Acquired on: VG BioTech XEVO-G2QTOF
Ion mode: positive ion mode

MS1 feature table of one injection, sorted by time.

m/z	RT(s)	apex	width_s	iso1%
130.969	818	4.6e2	2	-
146.937	818	2.9e2	1	-
145.929	818	2.8e2	2	-
182.983	818	3.8e2	1	-
184.987	818	2.8e2	3	-
128.951	819	3.6e2	5	-
143.962	819	5.8e2	1	-
163.943	819	4.2e2	6	-
145.929	819	3.3e2	1	-
182.962	820	3.1e2	1	-
130.966	820	4.0e2	4	-
128.953	820	3.3e2	1	-
182.986	822	5.2e2	4	-
186.958	822	6.1e2	5	-
176.971	822	2.9e2	1	-
163.940	824	3.9e2	1	-
128.950	824	3.8e2	2	-
143.959	824	5.2e2	5	-
186.959	825	4.9e2	1	-
163.941	825	3.6e2	3	-
182.962	825	3.0e2	1	-
135.946	825	5.5e2	3	17
117.932	825	2.6e2	2	-
184.984	826	3.5e2	1	-
143.957	826	3.3e2	1	-
117.935	827	3.3e2	1	-
176.972	827	2.9e2	1	-
139.962	828	3.3e2	1	-
163.939	828	3.1e2	2	-
186.956	828	6.5e2	5	-
113.964	828	6.1e2	4	-
142.959	828	2.7e2	1	-
186.956	829	6.5e2	4	14
128.951	830	2.7e2	0	-
159.972	830	5.9e2	1	-
184.985	830	3.0e2	2	-
143.958	831	4.0e2	1	-
146.936	831	2.9e2	1	-
117.935	831	2.8e2	1	-
113.963	832	4.6e2	2	-
